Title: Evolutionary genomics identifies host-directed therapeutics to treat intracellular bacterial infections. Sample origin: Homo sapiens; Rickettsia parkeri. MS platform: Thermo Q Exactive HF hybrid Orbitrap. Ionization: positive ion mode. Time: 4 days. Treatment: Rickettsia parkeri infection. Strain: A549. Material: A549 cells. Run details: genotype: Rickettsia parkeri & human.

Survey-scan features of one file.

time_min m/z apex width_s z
6.44 363.2892 7.9e5 3 1
6.44 116.0706 6.9e5 39 1
6.44 191.1026 5.5e5 6 -
6.44 603.3532 3.8e5 3 1
6.44 548.2967 3.8e5 5 1
6.44 605.3086 2.7e5 4 1
6.45 309.1379 2.3e5 4 1
6.45 337.1424 2.3e5 13 -
6.46 86.0600 7.2e5 8 -
6.46 104.0706 3.5e5 7 -
6.46 122.0812 3.2e5 17 -
6.46 103.0866 2.2e5 6 -
6.46 496.2669 2.3e6 4 1
6.46 638.3299 8.3e5 4 1
6.46 104.0818 2.9e5 5 -
6.46 512.3346 2.8e5 3 1
6.46 229.1670 2.3e5 5 -
6.47 100.0757 1.8e6 2 -
6.47 214.0799 7.0e5 12 -
6.47 77.0390 3.8e5 5 -
6.48 621.3029 5.3e5 4 1
6.48 196.0939 3.4e5 5 -
6.48 361.2735 2.6e5 4 -
6.49 174.0386 1.3e6 3 1
6.49 136.0618 7.9e5 18 -
6.49 153.0538 4.1e5 5 -
6.49 331.1975 3.7e5 5 -
6.49 190.0125 3.2e5 3 -
6.49 303.1060 2.8e5 4 -
6.49 100.0757 2.0e6 6 -
6.49 118.0862 1.3e6 8 -
6.49 141.1134 1.0e6 19 1
6.49 164.1281 9.8e5 7 1
6.49 130.1590 6.9e5 58 -
6.49 597.3032 2.8e5 3 1
6.49 228.1959 2.5e5 18 -
6.49 339.2892 2.4e5 4 -
6.49 614.3296 2.4e5 3 1
6.49 145.1335 2.3e5 3 -
6.50 498.2827 1.5e6 3 1
6.50 382.2194 1.2e6 3 1
6.50 146.1651 1.0e6 7 1
6.50 132.1019 7.0e5 9 1
6.50 149.0233 3.4e5 87 -
6.50 253.1522 2.6e5 3 -
6.51 461.3332 4.4e5 2 1
6.51 275.2077 2.9e5 3 -
6.51 232.1675 2.9e5 2 -
6.51 499.2516 2.4e5 3 -
6.51 304.1654 1.7e6 3 1
6.53 618.3612 2.6e6 3 1
6.53 583.3241 2.3e6 3 1
6.53 703.5744 2.8e5 5 1
6.53 316.2230 2.4e5 5 -
6.54 220.1080 9.6e5 3 -
6.55 114.0662 3.8e5 5 -
6.56 599.3191 1.4e6 3 1
6.56 616.3456 8.5e5 3 1
6.56 581.3085 5.3e5 3 1
6.56 118.0862 1.6e6 5 1
6.56 263.1423 1.2e6 3 1
6.56 268.1039 2.9e5 3 -
6.56 173.0921 2.6e5 3 -
6.56 571.2875 2.6e5 3 1
6.57 215.0484 7.9e5 2 -
6.57 295.1651 4.6e5 5 1
6.57 313.1328 2.9e5 4 1
6.57 196.1604 2.2e5 15 -
6.58 269.1608 2.1e5 2 -
6.58 146.1175 1.8e6 6 1
6.58 329.1495 1.2e6 3 1
6.58 573.3033 8.9e5 3 1
6.58 254.1610 4.9e5 3 -
6.58 555.2928 3.6e5 3 1
6.58 196.1593 2.8e5 10 -
6.58 588.3549 2.5e5 2 2
6.58 231.1837 2.2e5 3 -
6.59 577.3637 7.4e5 3 2
6.59 292.1026 4.4e5 3 1
6.59 590.3298 3.4e5 2 1
6.59 274.0920 2.5e5 3 -
6.62 214.1007 4.0e5 9 -
6.62 77.0390 2.8e5 3 -
6.63 214.0996 3.0e5 3 -
6.63 495.2382 2.2e5 4 1
6.65 129.1022 4.0e5 3 -
6.70 118.0862 4.8e5 6 -
6.71 553.0587 5.8e5 7 -
6.71 552.0600 5.5e5 8 -
6.71 707.0756 5.2e5 11 1
6.71 338.0500 4.8e5 10 -
6.71 446.0535 4.4e5 11 -
6.71 551.0615 4.3e5 8 -
6.71 340.0472 4.1e5 10 -
6.71 499.0567 4.0e5 11 -
6.71 555.0557 3.0e5 7 -
6.71 177.0434 2.9e5 10 -
6.71 501.0539 2.8e5 11 -
6.71 497.0597 2.8e5 11 -
6.72 709.0727 2.3e6 11 1
6.72 717.0608 2.3e6 11 1
6.72 74.0965 1.1e6 7 -
6.72 554.0570 4.6e5 9 -
6.72 716.0615 4.1e5 10 -
6.72 444.0565 3.6e5 11 1
6.72 721.0549 3.4e5 9 -
6.72 448.0506 2.8e5 9 -
6.72 179.0405 2.7e5 11 -
6.72 550.0629 2.4e5 8 -
6.73 265.1117 1.7e6 3 1
6.73 122.0713 3.8e5 3 -
6.74 131.1179 1.8e6 3 1
6.74 114.0914 8.0e5 6 -
6.74 712.0677 5.6e5 8 -
6.75 100.0757 1.2e6 10 -
6.76 665.3059 2.3e5 3 1
6.76 214.1013 3.3e5 9 -
6.77 112.8957 1.7e6 2 -
6.77 247.1111 4.4e5 3 1
6.77 249.1266 3.2e5 3 -
6.81 188.0705 1.5e6 5 1
6.81 192.0956 9.5e5 4 -
6.81 209.1221 6.3e5 4 -
6.81 74.0964 6.1e5 7 -
6.81 193.1024 4.2e5 4 1
6.81 562.5248 3.1e5 11 -
6.81 191.0894 2.6e5 5 -
6.81 128.1310 8.0e5 3 -
6.82 564.5218 2.3e5 12 -
6.84 120.0808 2.5e6 3 1
6.84 128.1310 1.3e6 3 1
6.84 127.1248 2.4e5 5 -
6.85 173.1302 4.2e5 5 -
6.85 194.1176 3.0e5 3 -
6.85 574.9864 2.6e5 8 -
6.85 91.9664 2.5e5 6 -
6.86 120.0808 1.3e6 2 -
6.86 79.9897 7.2e5 7 -
6.86 234.1254 2.5e5 7 1
6.87 733.9960 2.5e6 10 1
6.87 731.9990 2.1e6 9 1
6.87 252.0454 1.8e6 7 1
6.87 754.9254 1.7e6 6 1
6.87 116.8908 1.3e6 5 -
6.87 752.9283 1.3e6 6 1
6.87 737.9902 1.2e6 10 1
6.87 730.0020 1.1e6 9 1
6.87 186.8282 9.9e5 4 -
6.87 758.9197 8.4e5 5 1
6.87 188.8255 7.3e5 4 -
6.87 775.8548 6.7e5 4 1
6.87 750.9311 5.9e5 6 1
6.87 773.8577 4.6e5 4 1
6.87 260.7607 3.4e5 4 -
6.87 262.7579 3.4e5 4 -
6.87 779.8489 3.3e5 4 -
6.87 122.9245 3.2e5 4 -
6.87 585.4511 3.1e5 4 1
6.87 583.4540 2.7e5 6 -
6.87 771.8604 2.6e5 4 -
6.87 584.4527 2.5e5 5 -
6.87 796.7840 2.5e5 4 -
6.87 573.9880 2.5e5 8 -
6.87 190.8229 2.4e5 4 -
6.87 220.8991 2.2e5 5 -
6.87 197.9729 2.2e5 9 -
6.87 595.9157 2.1e5 3 -
6.88 572.9894 3.3e5 7 -
6.88 728.0046 2.5e5 9 -
6.88 358.9793 2.5e5 9 -
6.90 563.5233 3.1e5 10 -
6.92 158.1175 9.1e5 4 1
6.92 714.0646 3.8e5 4 -
6.92 553.0585 3.5e5 4 -
6.92 554.0569 3.0e5 4 -
6.92 551.0614 2.2e5 4 -
6.93 719.0577 8.3e5 4 -
6.93 74.0964 3.8e5 2 -
6.93 552.0598 3.5e5 4 -
6.93 712.0676 3.3e5 5 -
6.93 716.0617 2.9e5 4 -
6.93 499.0567 2.9e5 5 1
6.93 444.0563 2.8e5 4 1
6.93 340.0471 2.7e5 4 -
6.93 497.0596 2.3e5 5 -
6.98 74.0964 1.4e6 3 -
6.99 113.1073 7.0e5 5 -
6.99 244.0928 5.0e5 4 -
6.99 112.0505 3.6e5 5 -
6.99 204.1746 3.0e5 2 -
6.99 260.7607 2.5e5 6 -
7.00 252.0452 8.5e5 7 -
7.00 336.6904 3.2e5 4 -
7.00 77.0390 2.9e5 6 -
7.00 136.0616 2.8e5 3 -
7.00 756.9222 2.3e5 5 -
7.00 338.6880 2.2e5 4 -
7.00 754.9249 2.2e5 4 -
7.01 79.9897 2.4e5 9 -
7.01 214.1016 4.5e5 6 -
7.02 134.0270 5.9e5 5 -
7.02 262.7579 2.6e5 7 -
7.02 186.8281 2.2e5 8 -
7.03 178.0861 2.3e6 2 1
7.03 85.0284 2.1e6 2 1
7.03 205.1206 1.3e6 2 -
7.03 206.1355 1.0e6 3 -
7.03 114.8926 1.0e6 9 -
7.03 242.0788 7.7e5 3 -
7.03 243.0602 7.3e5 2 -
7.03 145.0495 2.5e5 2 -
7.03 198.1765 2.4e5 12 -
7.03 199.1807 2.3e5 10 -
7.03 205.1043 2.2e5 3 -
7.03 208.1392 2.8e5 3 -
7.03 447.2380 2.2e5 2 -
7.04 114.0914 6.8e5 27 -
7.05 258.1082 4.4e5 4 -
7.05 327.0079 4.4e5 29 -
7.05 77.0390 2.7e5 2 -
7.05 188.8255 2.3e5 8 -
7.05 119.0685 3.5e5 13 -
7.06 196.1802 2.5e5 2 -
7.07 186.0690 6.3e5 3 -
7.07 83.0604 4.5e5 6 -
7.07 93.0738 3.8e5 30 -
7.07 162.0760 3.6e5 16 -
7.07 243.1704 3.3e5 4 -
7.08 106.0863 1.5e6 5 1
7.08 102.1277 7.0e5 27 -
7.08 119.0815 5.7e5 3 1
7.09 100.0758 1.4e6 3 -
7.10 88.0757 5.4e5 8 -
7.10 313.0963 4.0e5 3 -
7.10 212.8519 2.5e5 8 -
7.10 428.2043 2.3e5 4 1
7.10 114.0662 2.8e5 7 -
7.11 186.1124 1.6e6 4 1
7.11 174.8958 2.5e5 8 -
7.12 77.0390 2.7e5 5 -
7.13 214.0990 4.4e5 6 -
7.13 204.1320 2.3e5 2 -
7.14 216.0944 3.3e5 9 -
7.15 214.1017 5.4e5 14 -
7.15 217.1660 3.7e5 3 -
7.16 241.1119 3.4e5 4 -
7.17 222.0972 2.4e6 6 1
7.17 353.1917 1.5e6 3 1
7.17 130.0863 9.8e5 3 -
7.17 69.0700 5.8e5 4 -
7.17 138.0550 5.1e5 6 -
7.17 280.0741 4.1e5 3 -
7.18 186.0760 7.9e5 7 -
7.18 144.0655 3.6e5 11 -
7.19 322.0547 2.2e6 4 1
7.19 152.0566 1.8e6 4 1
7.19 115.0866 1.5e6 3 -
7.19 306.0807 6.3e5 3 -
7.19 141.1134 3.2e5 19 -
7.19 96.0444 2.2e5 17 -
7.19 233.1120 5.1e5 25 -
7.19 88.1121 2.4e5 27 -
7.20 176.1393 1.8e6 3 -
7.20 225.1171 1.7e6 4 1
7.20 235.1651 9.6e5 2 -
7.20 140.0682 8.6e5 4 -
7.20 118.4479 6.8e5 3 -
7.20 117.7262 6.3e5 3 -
7.20 162.1236 4.0e5 3 -
7.20 216.0957 2.9e5 3 -
7.20 70.0652 2.3e5 29 -
7.20 196.1590 2.1e5 20 -
7.21 479.2613 2.4e6 3 1
7.21 136.0618 8.6e5 20 -
7.21 283.1499 4.8e5 5 -
7.21 329.0050 4.6e5 26 -
7.21 265.1216 4.5e5 4 -
7.21 203.0315 4.5e5 3 -
7.21 267.1550 2.2e5 5 -
7.21 281.1496 2.2e5 4 -
7.21 249.1267 1.8e6 5 1
7.21 144.9822 5.1e5 21 -
7.21 182.9851 3.9e5 23 -
7.21 104.1070 3.0e5 16 -
7.21 195.1572 2.9e5 22 -
7.21 149.0233 2.7e5 27 -
7.21 150.1125 2.4e5 19 -
7.21 107.0703 2.3e5 6 -
7.21 146.9803 2.2e5 10 -
7.21 100.1121 2.1e5 10 -
7.22 144.1019 8.3e5 3 -
7.22 95.0492 4.2e5 33 -
7.22 234.0795 3.1e5 4 -
7.22 90.0550 2.5e5 26 -
7.23 237.1233 9.2e5 5 -
7.23 96.9218 2.5e5 20 -
7.23 158.1003 3.0e5 4 -
7.23 86.0601 2.3e5 19 -
7.25 175.0536 2.4e5 5 -
7.25 77.0390 2.4e5 5 -
7.27 229.1547 2.6e6 5 1
7.27 206.1023 1.1e6 3 1
7.27 88.0757 7.4e5 10 -
7.27 306.1117 2.8e5 4 -
7.27 182.0559 2.5e5 3 -
7.27 100.0757 1.8e6 19 -
7.27 469.2006 6.5e5 2 1
7.27 74.0601 4.8e5 23 -
7.27 64.0159 3.4e5 10 -
7.27 320.0272 2.1e5 4 -
7.28 117.1023 4.1e5 5 1
7.28 187.0577 3.4e5 5 -
7.28 182.1024 2.9e5 4 -
7.31 401.2507 5.5e5 4 1
7.32 158.0271 2.0e6 12 -
7.32 89.0710 9.9e5 4 1
7.32 72.0445 4.9e5 5 -
7.33 116.0706 4.7e5 3 -
7.34 88.0757 7.0e5 5 -
7.35 133.0318 2.0e6 2 1
7.35 106.0863 1.2e6 4 1
7.35 114.0662 6.4e5 13 -
7.35 104.0529 5.6e5 2 -
7.35 122.0812 4.1e5 7 -
7.35 227.0428 3.9e5 2 -
7.35 211.0689 3.3e5 3 -
7.35 189.0870 2.8e5 3 -
7.35 148.0427 2.5e5 2 -
7.35 300.1918 2.3e5 7 -
7.36 241.1546 1.2e6 8 1
7.36 130.1590 8.4e5 17 -
7.36 313.1433 7.3e5 30 -
7.36 141.0820 7.1e5 2 1
7.36 138.0550 6.4e5 3 -
7.36 157.1023 5.8e5 3 -
7.36 112.1031 3.0e5 2 -
7.36 64.0159 2.6e6 1 -
7.36 150.1175 1.6e6 4 1
7.36 80.9479 8.4e5 2 -
7.36 164.9300 3.4e5 2 -
7.36 142.9480 2.8e5 3 -
7.37 74.0965 2.6e6 4 -
7.37 488.8724 3.6e5 2 -
7.37 204.2264 3.3e5 5 -
7.38 203.0527 3.8e5 5 -
7.38 556.8594 2.3e5 3 -
7.39 255.0975 1.2e6 7 1
7.39 129.1386 3.1e5 7 -
7.39 141.0657 2.8e5 2 -
7.39 123.0553 1.7e6 7 -
7.39 194.0222 7.6e5 5 -
7.39 140.0681 6.4e5 4 -
7.39 401.2869 6.2e5 4 1
7.41 423.2689 3.2e5 4 1
7.42 168.0995 6.3e5 4 -
7.42 146.1109 3.4e5 3 -
7.42 513.2386 3.3e5 4 -
7.42 445.2510 2.4e5 3 -
7.43 202.0723 6.1e5 4 -
7.43 872.4223 2.8e5 3 -
7.43 219.1547 2.8e5 32 -
7.44 90.9783 2.4e6 2 -
7.44 447.7065 2.8e5 4 -
7.46 216.9226 2.6e6 8 -
7.46 80.9479 1.5e6 9 -
7.46 218.9198 9.5e5 8 -
7.46 352.8973 6.4e5 8 -
7.46 158.9561 6.2e5 6 -
7.46 82.9449 6.1e5 10 -
7.46 284.9101 5.0e5 7 -
7.46 148.9352 2.7e5 11 -
7.46 354.8945 2.5e5 5 -
7.46 227.9155 2.4e5 19 -
7.46 158.9526 2.2e5 9 -
7.47 703.3648 5.1e5 10 -
7.47 420.8848 4.9e5 11 -
7.48 771.3516 4.5e5 10 -
7.48 304.0588 2.3e6 20 -
7.48 872.8311 1.1e6 12 -
7.48 226.8897 8.2e5 18 -
7.48 226.9758 3.1e5 5 -
7.48 70.5404 2.6e5 19 -
7.48 737.8591 2.6e5 10 -
7.48 805.8457 2.2e5 5 -
7.49 90.9916 5.6e5 2 -
7.49 341.1388 5.4e5 4 -
7.50 90.9708 5.0e5 3 -
7.50 158.9271 3.1e5 17 -
7.50 430.9482 2.9e5 4 -
7.51 238.0673 3.4e5 29 -
7.51 601.3839 2.9e5 12 -
7.51 90.7331 2.7e5 9 -
7.51 90.9865 2.2e5 2 -
7.51 92.9809 9.1e5 17 -
7.51 839.3386 4.7e5 3 -
7.51 805.3456 4.4e5 8 -
7.51 300.1162 2.7e5 3 -
7.51 704.8674 2.7e5 15 -
7.52 600.8821 1.2e6 12 -
7.52 171.0990 2.9e5 18 -
